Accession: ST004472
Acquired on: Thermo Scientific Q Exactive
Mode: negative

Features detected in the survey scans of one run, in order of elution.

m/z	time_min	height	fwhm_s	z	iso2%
283.110	2.10	1.1e5	8	1	-
557.336	2.10	5.6e4	8	1	-
229.959	2.11	7.1e4	11	-	-
156.012	2.12	5.8e4	10	-	-
529.304	2.13	2.5e5	7	1	-
573.331	2.14	1.4e5	7	1	-
243.992	2.15	1.3e5	13	-	-
239.013	2.17	1.3e5	7	1	-
617.357	2.17	8.1e4	6	1	-
217.017	2.18	6.4e4	9	-	-
661.383	2.19	4.7e4	5	1	-
300.870	2.20	4.6e4	19	-	-
186.041	2.21	4.2e4	14	-	-
239.129	2.24	7.4e4	7	-	-
248.080	2.25	1.9e5	5	2	-
126.953	2.26	1.2e5	10	-	-
210.932	2.28	7.9e4	15	-	-
208.934	2.29	1.8e5	15	-	-
194.906	2.29	1.2e5	19	-	-
96.977	2.29	9.8e4	27	-	-
181.017	2.29	6.7e4	7	-	-
276.932	2.29	6.4e4	19	-	-
137.024	2.32	9.6e4	24	-	-
82.954	2.33	2.1e5	10	-	-
271.228	2.33	1.1e5	5	1	-
84.951	2.33	7.7e4	11	-	-
118.918	2.33	5.4e4	16	-	-
246.008	2.34	3.1e5	11	-	-
769.502	2.34	4.9e4	5	1	-
367.358	2.35	2.0e5	6	1	-
327.233	2.36	2.4e5	5	1	-
365.342	2.36	6.5e4	6	1	-
353.342	2.36	5.7e4	6	1	-
339.327	2.37	1.7e5	6	1	-
337.311	2.37	8.5e4	6	1	-
235.953	2.38	3.2e5	15	-	-
325.311	2.38	5.9e4	6	-	-
333.280	2.38	5.0e4	6	-	-
309.280	2.39	4.5e5	5	1	-
134.894	2.39	9.9e4	33	-	-
307.264	2.40	3.4e5	5	1	-
297.280	2.40	1.7e5	5	1	-
295.264	2.40	1.4e5	6	1	-
305.248	2.40	1.2e5	6	1	-
329.248	2.40	7.4e4	5	-	-
236.953	2.40	4.8e4	22	-	-
313.931	2.40	4.7e4	9	-	-
146.966	2.42	2.6e5	18	-	-
379.252	2.42	2.2e5	5	1	-
567.535	2.42	9.7e4	4	-	-
177.997	2.42	5.5e4	8	-	-
565.520	2.42	4.8e4	3	-	-
136.891	2.42	4.4e4	23	-	-
182.046	2.43	3.7e5	8	1	-
76.970	2.43	3.0e5	29	-	-
343.285	2.43	2.3e5	5	1	-
149.009	2.43	2.1e5	2	-	-
284.113	2.43	8.8e4	4	-	-
221.986	2.43	4.6e4	7	-	-
377.236	2.43	4.6e4	6	-	-
339.927	2.44	1.1e5	16	1	-
187.107	2.44	8.6e4	98	-	-
278.000	2.44	8.2e4	20	-	-
258.921	2.44	8.1e4	32	-	-
537.488	2.44	5.6e4	4	-	-
417.904	2.44	5.0e4	10	-	-
287.611	2.44	5.0e4	3	-	-
91.022	2.45	2.4e5	3	-	-
539.504	2.45	2.1e5	4	1	-
167.037	2.45	1.5e5	2	-	-
393.241	2.45	7.8e4	5	-	-
138.056	2.45	6.4e4	13	-	-
150.056	2.45	6.3e4	12	-	-
209.129	2.45	4.5e4	6	-	-
341.269	2.45	4.4e4	6	-	-
351.221	2.46	4.1e5	5	1	-
511.472	2.46	3.1e5	5	1	-
211.134	2.46	2.1e5	5	1	-
173.082	2.46	1.2e5	6	-	-
145.050	2.46	9.5e4	2	-	-
163.040	2.46	8.2e4	8	-	-
105.046	2.46	6.2e4	97	-	-
258.240	2.46	4.3e4	5	-	-
171.102	2.47	3.9e5	6	1	-
187.097	2.47	2.7e5	6	1	-
157.087	2.47	1.1e5	8	-	-
251.202	2.47	8.6e4	5	-	-
254.030	2.47	7.5e4	5	-	-
227.129	2.47	6.9e4	5	-	-
301.238	2.47	6.5e4	6	-	-
199.134	2.47	4.4e4	8	-	-
239.201	2.48	1.9e5	6	1	-
251.013	2.48	1.7e5	8	-	-
256.104	2.48	1.6e5	5	-	-
124.984	2.48	7.7e4	16	-	-
185.082	2.48	5.6e4	15	-	-
183.102	2.48	5.1e4	22	-	-
149.024	2.49	1.8e5	7	-	-
277.181	2.49	5.0e4	5	-	-
357.938	2.49	5.0e4	15	-	-
336.898	2.50	9.6e4	30	-	-
894.204	2.50	8.2e4	7	1	54
916.601	2.50	5.8e4	7	-	-
225.186	2.51	1.7e5	6	-	-
145.050	2.51	1.5e5	5	-	-
968.223	2.51	5.0e4	7	1	-
156.066	2.51	4.9e4	6	-	-
119.947	2.51	4.6e4	19	-	-
141.056	2.51	4.5e4	34	-	-
529.850	2.51	4.4e4	6	-	-
301.217	2.52	3.5e5	7	1	-
221.155	2.52	1.4e5	5	-	-
773.587	2.52	1.2e5	7	1	22
313.238	2.52	5.4e4	10	-	-
356.171	2.53	2.0e5	6	1	-
236.105	2.53	2.0e5	5	1	-
431.139	2.53	1.5e5	6	1	-
669.531	2.53	8.4e4	6	1	-
501.431	2.53	8.4e4	7	-	-
746.168	2.53	7.6e4	7	1	49
820.186	2.53	7.0e4	7	1	59
297.243	2.54	4.7e5	5	1	-
621.473	2.54	1.5e5	6	1	-
655.551	2.54	1.4e5	8	1	-
698.286	2.54	9.2e4	8	1	-
571.457	2.54	8.8e4	6	1	-
915.598	2.54	8.1e4	8	-	-
672.149	2.54	7.3e4	6	1	-
220.147	2.54	6.0e4	8	-	-
711.288	2.54	5.4e4	7	-	-
605.478	2.54	5.3e4	7	-	-
711.447	2.54	5.0e4	7	-	-
651.520	2.54	4.7e4	5	-	-
681.297	2.54	4.6e4	7	-	-
613.504	2.54	4.3e4	6	-	-
213.186	2.55	2.4e5	5	1	-
221.082	2.55	1.9e5	5	-	-
729.588	2.55	8.5e4	7	1	-
697.291	2.56	3.4e5	7	1	14
701.557	2.56	1.4e5	6	1	-
253.123	2.56	7.9e4	5	-	-
188.951	2.56	7.6e4	5	-	-
305.024	2.56	7.4e4	7	-	-
191.108	2.56	7.3e4	21	-	-
106.041	2.56	6.6e4	78	-	-
120.020	2.56	6.3e4	50	-	-
533.420	2.56	5.6e4	7	-	-
671.547	2.56	5.5e4	8	-	-
233.155	2.57	4.3e5	6	1	-
445.084	2.57	2.8e5	10	1	-
132.045	2.57	1.2e5	73	-	-
585.328	2.57	1.1e5	5	1	-
163.061	2.57	7.6e4	6	-	-
748.147	2.57	7.4e4	8	1	30
598.130	2.57	7.1e4	7	1	-
190.948	2.57	5.0e4	5	-	-
391.288	2.57	4.9e4	11	-	-
505.106	2.57	4.4e4	6	-	-
148.040	2.57	4.4e4	15	-	-
145.041	2.57	4.3e4	87	-	-
293.212	2.58	1.0e5	9	-	-
443.247	2.59	4.0e5	7	1	8
269.212	2.59	3.4e5	6	1	-
595.541	2.59	8.5e4	5	-	-
537.148	2.59	6.5e4	6	-	-
120.045	2.59	6.1e4	10	-	-
94.951	2.59	4.4e4	17	-	-
431.087	2.60	3.5e5	7	1	18
207.166	2.60	1.2e5	3	-	-
390.240	2.60	6.9e4	6	-	-
674.128	2.60	6.7e4	6	-	-
655.421	2.60	6.2e4	7	-	-
299.259	2.61	1.4e5	6	-	-
505.176	2.61	1.2e5	7	1	-
168.030	2.61	5.5e4	9	-	-
750.126	2.61	4.6e4	5	-	-
301.119	2.62	4.5e4	5	-	-
185.154	2.63	2.2e5	6	-	-
164.972	2.63	1.3e5	8	-	-
600.109	2.63	8.1e4	5	1	-
105.038	2.63	4.9e4	15	-	-
239.023	2.63	4.4e4	8	-	-
76.970	2.64	3.6e5	13	-	-
225.062	2.64	3.3e5	12	-	-
357.068	2.64	2.6e5	6	1	-
283.080	2.64	2.3e5	9	1	-
291.197	2.64	2.2e5	6	-	-
219.175	2.64	1.8e5	7	-	-
537.202	2.64	1.4e5	9	-	-
424.379	2.64	9.6e4	5	1	-
450.093	2.64	8.7e4	7	-	-
401.087	2.64	5.8e4	4	-	-
142.051	2.64	5.5e4	8	-	-
444.251	2.64	5.4e4	5	-	-
524.111	2.64	5.3e4	8	-	-
676.108	2.64	4.8e4	3	-	-
295.228	2.65	4.0e5	7	1	-
287.140	2.65	2.0e5	5	-	-
526.090	2.65	7.0e4	3	-	-
510.059	2.65	4.5e4	5	-	-
